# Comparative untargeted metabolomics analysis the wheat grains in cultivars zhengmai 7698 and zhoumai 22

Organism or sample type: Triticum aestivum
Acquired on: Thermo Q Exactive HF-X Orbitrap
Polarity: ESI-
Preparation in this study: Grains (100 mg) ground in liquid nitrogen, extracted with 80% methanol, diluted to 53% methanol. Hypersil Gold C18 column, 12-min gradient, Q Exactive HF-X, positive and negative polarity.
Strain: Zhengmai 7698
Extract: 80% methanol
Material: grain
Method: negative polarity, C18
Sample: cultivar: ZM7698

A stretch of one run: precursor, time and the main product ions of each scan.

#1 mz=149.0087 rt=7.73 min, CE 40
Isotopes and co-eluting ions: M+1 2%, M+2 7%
55.4990 23
62.4714 30
62.4746 42
74.9902 100
76.3940 21
76.5160 24
93.0007 48
149.0087 999

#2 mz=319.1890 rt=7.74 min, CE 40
112.9845 479
114.9888 346
213.8715 104
213.8970 495
238.9962 63
278.9912 121
298.9954 93
300.9680 69
301.0076 64
319.1896 999

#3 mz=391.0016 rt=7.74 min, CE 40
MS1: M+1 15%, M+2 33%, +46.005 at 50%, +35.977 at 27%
51.0793 214
266.9889 301
286.9967 329
300.9740 555
302.9910 405
350.9896 350
371.0051 281
391.0012 999

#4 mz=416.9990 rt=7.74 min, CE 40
102.9561 345
155.8085 281
162.1960 243
300.9884 425
356.9901 417
373.2425 405
376.9918 253
396.9998 503
417.0029 999

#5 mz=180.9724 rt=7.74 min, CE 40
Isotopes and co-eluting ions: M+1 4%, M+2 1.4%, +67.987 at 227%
112.9845 999
149.0087 102

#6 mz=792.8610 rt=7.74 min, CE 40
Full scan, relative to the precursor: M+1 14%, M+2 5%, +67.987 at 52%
120.9350 98
196.1161 85
214.9550 999
301.0104 174

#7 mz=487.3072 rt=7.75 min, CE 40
158.9592 133
216.9155 999
241.0069 133
281.8955 114
301.0034 227
350.9921 118
406.9943 123
443.3225 319
446.9929 142
487.3069 780

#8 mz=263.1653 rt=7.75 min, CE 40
76.9425 50
128.9959 63
166.9937 66
194.9889 106
202.9948 138
214.9945 111
219.1751 999
223.0009 190
242.9897 241
263.1653 807

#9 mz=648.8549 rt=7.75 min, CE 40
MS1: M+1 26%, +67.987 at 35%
108.9137 299
138.9308 385
222.8387 264
301.0054 999
340.3645 286
543.5033 342
612.8048 397
617.3203 329

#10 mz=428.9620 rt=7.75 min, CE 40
89.0242 862
112.9849 426
124.8634 205
157.0003 254
157.0111 999
252.9931 293
301.0005 327
368.9839 335
390.7214 214
409.0028 286

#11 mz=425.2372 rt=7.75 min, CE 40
96.9590 262
112.9852 57
174.9573 99
214.9859 457
288.9386 76
300.9865 112
344.9995 42
384.9988 58
404.9943 50
425.2368 999

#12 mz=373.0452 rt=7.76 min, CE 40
91.0217 270
146.9602 866
174.9554 999
208.9793 335
225.0084 495
300.9815 797
304.9146 759
305.1759 499
332.9962 202
357.0135 929

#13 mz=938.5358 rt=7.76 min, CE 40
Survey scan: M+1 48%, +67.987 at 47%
136.1656 65
158.8910 56
213.9727 999
213.9982 89
300.9986 273

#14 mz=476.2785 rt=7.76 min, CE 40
78.9580 940
121.0883 149
152.9962 297
171.0068 298
213.9277 209
213.9684 836
214.0073 231
300.9847 291
358.3252 233
476.2831 999

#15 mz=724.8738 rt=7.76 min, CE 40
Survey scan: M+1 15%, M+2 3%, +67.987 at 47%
112.9855 246
146.8491 265
170.8438 239
175.9282 238
274.8241 254
300.9676 553
301.0094 999
710.9136 538

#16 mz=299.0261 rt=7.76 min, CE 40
94.9246 144
150.9899 298
152.9690 133
218.9894 161
238.9963 181
259.0044 110
266.9681 212
278.9887 201
279.0139 115
282.9953 999

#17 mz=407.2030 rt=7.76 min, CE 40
92.0209 148
112.9856 527
271.2282 999
300.9716 390
301.0115 358
326.9913 256
339.2198 630
387.0021 255

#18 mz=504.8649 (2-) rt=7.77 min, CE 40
136.9322 256
146.9620 315
164.9267 999
174.9580 546
215.4140 746
215.4404 609
232.9179 374
279.2332 703
300.9769 258
464.9958 215

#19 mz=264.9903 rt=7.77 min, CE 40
96.9590 999
112.9857 63
178.9939 56
216.8728 42
216.9896 92
244.9873 82

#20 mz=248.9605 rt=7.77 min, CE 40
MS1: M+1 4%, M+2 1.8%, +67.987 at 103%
112.9845 999
180.9726 38

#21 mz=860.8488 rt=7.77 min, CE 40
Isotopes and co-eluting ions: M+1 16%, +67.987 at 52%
101.9588 113
116.9636 108
259.0570 119
300.9823 999
710.3557 280
710.4957 285

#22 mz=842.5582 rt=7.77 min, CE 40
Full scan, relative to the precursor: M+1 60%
180.1055 78
214.8860 82
214.9068 999
265.8323 76
300.9730 170
807.6964 96

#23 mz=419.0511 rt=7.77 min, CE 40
143.1131 89
213.8123 999
213.8387 509
290.8252 106
300.9989 415
338.9907 121
378.9967 141
398.9950 153

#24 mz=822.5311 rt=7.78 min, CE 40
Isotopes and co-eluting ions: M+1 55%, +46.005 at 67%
103.0667 305
300.9521 370
301.0037 999
314.2374 268
452.2885 300
504.9203 315
530.4016 327
549.0532 325

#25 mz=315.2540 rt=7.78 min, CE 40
110.9747 532
150.9543 81
178.9473 209
178.9642 141
228.9922 59
266.9866 62
294.9828 62
297.2481 94
301.0078 84
315.2581 999

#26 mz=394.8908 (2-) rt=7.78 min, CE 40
62.3864 152
102.9476 677
146.9378 877
174.9561 131
190.9279 999
216.1738 804
258.9174 158
300.9944 240
374.9966 125
572.2866 99

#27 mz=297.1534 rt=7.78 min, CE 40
92.9278 85
132.9818 108
160.9779 182
183.0120 199
215.8466 313
228.9924 102
229.1838 72
256.9887 131
276.9947 131
297.1531 999

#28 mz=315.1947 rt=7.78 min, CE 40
110.9747 545
121.0659 69
150.9548 120
178.9480 143
178.9650 132
213.9895 482
266.9891 79
274.9980 77
300.9783 116
315.1989 999

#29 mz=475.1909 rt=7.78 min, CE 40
112.9844 549
213.8219 999
213.8484 771
271.2320 441
300.9955 494
317.2912 164
339.2192 325
357.3203 173
395.3381 170
413.3501 411

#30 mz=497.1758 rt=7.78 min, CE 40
61.9028 118
89.0242 514
112.9848 999
157.0129 552
293.2162 310
300.9845 354
361.2030 338
487.2719 137

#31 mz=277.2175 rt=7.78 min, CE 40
79.9140 52
168.9912 55
188.9984 69
192.9898 130
198.8804 52
216.9926 90
228.9915 117
236.9982 63
256.9866 143
277.2171 999

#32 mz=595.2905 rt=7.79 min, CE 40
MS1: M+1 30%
78.9582 481
152.9958 879
236.1676 477
279.2373 629
300.9698 492
301.0096 664
595.2958 999

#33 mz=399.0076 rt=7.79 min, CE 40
59.9182 160
70.8963 156
262.9971 213
300.9853 999
330.9851 279
353.1677 334
358.9963 281
379.0008 299

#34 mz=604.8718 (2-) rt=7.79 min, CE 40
135.6708 338
221.6476 704
221.6686 702
229.2805 358
300.9963 660
305.9619 320
339.3244 999
536.3748 834
621.6898 422
826.1810 394

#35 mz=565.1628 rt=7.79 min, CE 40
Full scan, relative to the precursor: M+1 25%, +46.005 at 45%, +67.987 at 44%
89.0239 236
112.9847 999
157.0128 440
193.0051 119
292.9883 130
293.2148 117
300.9857 331
358.9881 114
361.2036 128
484.8424 107

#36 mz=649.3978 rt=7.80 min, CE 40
52.0250 371
174.9476 307
301.0043 999
538.7369 355

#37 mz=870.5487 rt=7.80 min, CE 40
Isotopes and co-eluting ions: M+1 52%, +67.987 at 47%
61.9170 102
65.0169 109
112.9852 248
217.0048 115
300.9966 999
506.9280 126
647.2580 142
709.5935 271

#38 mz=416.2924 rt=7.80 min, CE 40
60.9701 111
94.9778 107
110.0715 616
154.0632 402
154.1923 110
300.9854 608
317.3821 100
416.2921 999

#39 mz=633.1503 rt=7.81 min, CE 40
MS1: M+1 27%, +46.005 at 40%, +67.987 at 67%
137.9145 118
142.0859 113
216.2429 999
216.2684 262
300.9946 307
318.2478 138
418.7163 145
452.9082 127
530.8637 133

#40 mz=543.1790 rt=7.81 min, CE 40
112.9844 999
173.0771 189
271.2306 400
301.0004 349
315.0023 200
339.2197 537
371.3808 183
475.3508 584

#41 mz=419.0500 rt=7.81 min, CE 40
83.9180 345
102.9565 435
195.7894 357
274.8912 339
300.9731 999
301.0135 500
333.2952 340
358.9985 547
378.9992 497
399.0035 510

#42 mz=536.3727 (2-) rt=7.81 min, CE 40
78.9584 86
112.9854 97
196.0381 68
300.9623 73
301.0050 222
339.3268 999
536.3738 646
710.2214 48
710.3442 51
780.5837 45

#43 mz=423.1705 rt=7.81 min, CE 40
172.9785 67
190.9879 67
214.9754 335
215.0025 292
218.9853 100
300.9800 137
342.9863 89
349.1735 104
377.1652 999
423.1732 99

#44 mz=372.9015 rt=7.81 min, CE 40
146.9606 799
174.9554 999
208.9776 206
225.0100 275
264.9919 164
266.9875 173
300.9831 390
304.9142 773
305.1774 248
357.0140 784

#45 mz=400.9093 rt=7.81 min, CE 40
112.9846 967
180.9757 200
185.1069 184
300.9765 999
301.0178 276
340.9893 307
355.1397 185
355.1850 745
360.9933 371
380.9950 240

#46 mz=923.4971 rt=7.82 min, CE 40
144.8788 522
148.1402 419
300.9774 999
345.8389 531
458.1747 587

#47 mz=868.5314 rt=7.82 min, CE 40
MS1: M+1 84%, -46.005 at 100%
72.0960 50
73.0861 49
152.1716 63
213.7560 999
244.2067 61
300.9753 218
301.0168 110
828.6195 87

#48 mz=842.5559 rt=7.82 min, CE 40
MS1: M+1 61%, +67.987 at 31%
170.8891 126
216.8232 999
301.0013 255
351.9478 114
662.3053 134

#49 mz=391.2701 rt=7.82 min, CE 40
75.8823 420
216.9909 783
266.9865 549
273.7404 555
301.0013 838
350.9941 999
370.9978 983

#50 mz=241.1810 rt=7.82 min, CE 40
104.9527 829
110.9746 999
154.9917 262
180.9926 84
197.1929 178
200.9994 137
220.9865 210
221.0067 99
225.0282 90
241.1807 748

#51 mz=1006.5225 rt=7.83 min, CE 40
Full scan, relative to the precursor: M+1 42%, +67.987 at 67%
103.0700 144
160.8534 137
171.1060 155
300.9865 999
397.0284 169
416.3239 147
710.1459 350

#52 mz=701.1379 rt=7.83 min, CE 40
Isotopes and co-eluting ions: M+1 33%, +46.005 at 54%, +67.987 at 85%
191.0955 313
300.9761 999
301.0446 445
365.4388 337
572.1133 354

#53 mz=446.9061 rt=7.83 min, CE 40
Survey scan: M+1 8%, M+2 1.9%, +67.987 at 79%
118.9649 39
146.9604 458
174.9555 999
215.1862 76
242.9436 483
310.9315 81

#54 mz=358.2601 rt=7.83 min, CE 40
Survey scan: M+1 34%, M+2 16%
215.8943 392
215.9209 999
289.9941 137
300.9992 371
337.9973 189
351.3254 151

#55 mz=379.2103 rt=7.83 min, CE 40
118.9651 53
146.9603 458
174.9555 999
242.9435 257

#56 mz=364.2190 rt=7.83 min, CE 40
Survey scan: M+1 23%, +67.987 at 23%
131.9847 156
159.9785 256
213.8491 999
227.9692 102
278.2240 158
296.2310 722
300.9808 230
318.2134 126
336.9251 70
364.2171 366

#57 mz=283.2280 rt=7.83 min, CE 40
166.9937 87
194.9895 109
213.7511 876
213.7773 185
214.9950 113
216.9913 193
239.2038 243
242.9885 143
262.9969 185
283.2314 999

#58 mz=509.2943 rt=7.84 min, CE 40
96.9598 211
102.9991 58
146.9608 415
174.9553 817
215.9483 625
300.9718 114
301.0085 114
304.9144 999
372.9070 63
509.2938 912

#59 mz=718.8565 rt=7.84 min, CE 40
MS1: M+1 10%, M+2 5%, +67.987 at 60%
117.1352 108
259.0807 131
300.9941 999
365.9005 119
396.0832 117
410.8214 125
426.9756 119
709.6127 272

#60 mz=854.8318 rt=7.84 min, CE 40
76.0366 136
216.0114 999
216.0383 513
301.0020 295
333.0084 167
598.8001 168
642.8101 160

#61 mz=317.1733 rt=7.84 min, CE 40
112.9845 999
180.9724 113

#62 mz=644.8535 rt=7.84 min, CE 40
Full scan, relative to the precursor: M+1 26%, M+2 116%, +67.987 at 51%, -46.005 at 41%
174.9555 98
215.1090 999
300.9987 257
308.3680 75
309.0083 77
429.8606 83

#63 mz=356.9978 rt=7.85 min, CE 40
112.9853 463
146.9615 296
215.1811 999
215.2205 398
276.9917 381
288.9379 327
297.0005 433
300.9859 439
316.9875 511
336.9922 456

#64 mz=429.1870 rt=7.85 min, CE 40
89.0240 311
110.9754 161
112.9847 527
157.0111 470
213.8900 999
213.9160 191
293.2145 157
300.9810 276
315.1984 193
361.1995 164

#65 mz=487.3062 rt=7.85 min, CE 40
187.9454 159
300.9922 748
487.3035 999

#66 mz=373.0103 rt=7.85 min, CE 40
146.9605 638
174.9555 999
225.0092 191
228.9922 132
300.9962 674
304.9144 739
305.1769 152
312.9980 136
352.9888 152
357.0151 397

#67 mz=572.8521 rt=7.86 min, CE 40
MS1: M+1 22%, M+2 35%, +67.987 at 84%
164.9286 999
174.9579 778
180.1332 261
213.2672 283
232.9170 464
300.9511 270
300.9751 295
301.0097 330
315.1134 276
513.4141 279

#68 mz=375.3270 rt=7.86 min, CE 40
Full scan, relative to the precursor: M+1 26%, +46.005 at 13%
102.9557 291
112.9846 72
170.9453 37
214.2475 66
214.2740 70
238.9319 61
301.0095 24
314.9893 20
333.3159 58
375.3270 999

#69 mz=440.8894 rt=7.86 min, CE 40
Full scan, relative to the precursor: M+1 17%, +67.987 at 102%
89.0931 69
118.9666 148
146.9600 648
174.9552 999
268.7780 82
300.9901 439
304.9137 859

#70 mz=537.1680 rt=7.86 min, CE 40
112.9846 999
180.9743 178
248.9619 152
265.1495 131
300.9792 532
315.1970 122
339.3306 237
355.1853 207
401.1968 229
469.1848 195

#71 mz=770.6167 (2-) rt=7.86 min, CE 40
152.9944 238
216.2810 518
216.3074 825
279.2325 999
280.2362 304
281.2481 204
300.9903 398
646.6290 154
770.6159 560
813.0621 209

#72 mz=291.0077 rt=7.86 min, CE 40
86.9860 326
112.9768 199
112.9845 999
154.9747 247
186.9998 264
202.9937 240
204.9913 205
223.1364 173
250.9966 315
271.0063 195

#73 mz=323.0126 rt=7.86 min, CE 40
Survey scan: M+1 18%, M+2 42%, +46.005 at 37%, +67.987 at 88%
61.9015 258
178.9935 473
199.0008 356
216.9912 544
254.9884 435
262.9955 447
282.9832 447
300.9696 999
301.0128 981
302.9908 478

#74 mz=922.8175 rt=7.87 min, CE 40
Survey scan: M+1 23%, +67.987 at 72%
155.1888 233
300.9465 349
301.0016 999
646.7485 263
710.2661 256

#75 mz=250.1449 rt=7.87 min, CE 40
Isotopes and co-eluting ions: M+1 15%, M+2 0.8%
112.9846 27
113.9878 28
234.1140 7
250.1449 999

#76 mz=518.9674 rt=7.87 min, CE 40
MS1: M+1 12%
110.9758 277
118.9925 172
168.9888 480
178.9645 152
214.1875 188
214.2135 999
218.9859 454
268.9834 679
300.9871 309
318.9845 293

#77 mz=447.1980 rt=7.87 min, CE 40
112.9845 59
118.9649 41
146.9602 465
174.9553 999
242.9433 448
301.0031 37
310.9316 69
315.1996 34
379.1867 46

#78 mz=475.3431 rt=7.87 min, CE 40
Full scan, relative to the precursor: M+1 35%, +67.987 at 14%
83.0496 54
112.9855 147
217.9321 246
271.2316 130
317.2881 50
339.2210 108
357.3219 124
359.3340 44
413.3447 163
475.3463 999

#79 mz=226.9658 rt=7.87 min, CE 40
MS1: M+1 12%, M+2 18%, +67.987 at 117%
86.9933 72
102.9874 117
114.9877 180
130.9827 795
142.9934 84
158.9778 999
162.9996 87
178.9939 86
206.9892 84
214.0134 377

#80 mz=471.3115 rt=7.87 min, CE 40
61.0010 120
109.0660 271
128.0891 147
300.9707 576
301.0143 522
411.2964 141
427.3271 441
451.0031 146
471.3115 999

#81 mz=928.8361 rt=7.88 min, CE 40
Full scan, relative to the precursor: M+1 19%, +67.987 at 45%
157.1057 298
177.1405 315
218.1638 326
288.9702 376
300.9583 560
301.0078 999
366.3875 410
547.7884 365

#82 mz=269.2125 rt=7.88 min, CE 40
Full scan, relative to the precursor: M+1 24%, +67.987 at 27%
127.1128 14
132.9794 17
154.9929 11
182.9875 13
213.8141 120
213.8390 17
225.2225 39
228.9896 51
248.9991 30
269.2125 999

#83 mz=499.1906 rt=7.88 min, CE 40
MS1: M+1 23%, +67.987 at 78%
112.9846 999
158.9781 184
213.7850 116
213.8245 171
216.2092 187
216.2326 111
277.2211 122
295.2277 539
317.2146 117
363.2155 718

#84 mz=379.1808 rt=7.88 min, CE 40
118.9651 56
146.9601 472
174.9553 999
242.9432 242
293.2122 70
315.1935 88
340.0843 35
379.1786 227

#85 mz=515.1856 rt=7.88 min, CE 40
112.9845 47
146.9603 439
174.9555 999
242.9435 452
301.0042 58
310.9309 154
379.1791 56

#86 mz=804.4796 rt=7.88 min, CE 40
64.9640 118
82.9979 153
159.0598 140
216.2414 429
216.2660 999
247.2018 126
253.9434 129
300.9840 392
331.6739 147

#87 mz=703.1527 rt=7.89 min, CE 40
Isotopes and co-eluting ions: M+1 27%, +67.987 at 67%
112.9854 177
192.0693 130
203.1897 124
300.9879 999
318.8055 142
330.1780 150
653.9070 123

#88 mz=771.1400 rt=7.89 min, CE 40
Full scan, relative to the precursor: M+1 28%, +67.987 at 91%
59.0129 67
91.9062 56
112.9859 56
213.8597 999
279.2366 100
280.2408 56
300.9766 209
301.7372 57

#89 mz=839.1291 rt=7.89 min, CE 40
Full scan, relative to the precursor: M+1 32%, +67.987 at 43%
82.9651 168
301.0062 999
600.1923 181
709.9290 411
807.5273 167

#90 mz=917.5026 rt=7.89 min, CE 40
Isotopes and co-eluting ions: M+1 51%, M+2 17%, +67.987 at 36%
294.7247 210
300.9229 177
300.9821 999
301.0366 250
407.7895 193
716.0275 253

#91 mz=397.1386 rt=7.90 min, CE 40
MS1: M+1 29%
96.9599 63
146.9235 36
167.0868 249
192.9297 55
205.1613 42
229.0473 34
300.9906 182
356.9885 33
381.1142 72
397.1387 999

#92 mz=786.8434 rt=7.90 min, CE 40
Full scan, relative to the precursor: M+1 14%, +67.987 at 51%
57.3104 104
59.4434 119
62.3824 192
124.2228 117
147.4236 145
169.7196 118
216.6039 999
300.9763 172
301.0099 184
615.5963 132

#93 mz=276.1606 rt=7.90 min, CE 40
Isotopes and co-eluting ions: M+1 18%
111.0194 12
122.9316 11
215.2275 17
215.2521 118
220.1489 19
229.1615 21
231.1420 16
233.1547 140
276.1607 999

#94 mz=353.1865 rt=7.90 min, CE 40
96.9590 177
120.9624 108
148.9565 393
216.9436 227
277.2221 65
285.2114 82
295.2281 182
300.9958 211
332.9987 62
353.1891 999

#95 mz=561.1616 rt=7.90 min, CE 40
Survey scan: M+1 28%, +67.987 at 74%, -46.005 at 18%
72.0184 135
112.9855 236
146.9620 555
174.9549 841
235.8912 159
300.9752 324
301.0397 144
379.1792 999
447.1736 385

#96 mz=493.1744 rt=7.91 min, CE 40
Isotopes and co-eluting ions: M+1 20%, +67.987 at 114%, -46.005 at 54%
112.9856 94
146.9601 331
174.9560 355
213.8161 242
213.8421 999
288.9391 153
300.9940 331
340.0856 81
379.1810 928
390.2716 75

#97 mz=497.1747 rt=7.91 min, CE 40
89.0238 365
110.9754 215
112.9845 999
117.0476 150
157.0125 425
216.1182 342
216.1440 820
293.2171 352
300.9715 250
361.2019 234

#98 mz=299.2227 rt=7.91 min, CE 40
150.9897 81
185.0093 139
231.1777 96
237.2252 131
238.9958 102
259.0029 73
278.9906 212
281.2123 548
282.9961 197
299.2245 999

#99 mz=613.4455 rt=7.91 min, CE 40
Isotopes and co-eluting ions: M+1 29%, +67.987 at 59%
98.8973 124
158.9909 155
277.2224 272
295.2290 805
300.9941 999
317.2120 181
465.7178 137
613.4531 430

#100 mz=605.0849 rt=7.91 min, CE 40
200.9072 223
265.1505 790
274.3392 301
300.9865 999
565.5605 263
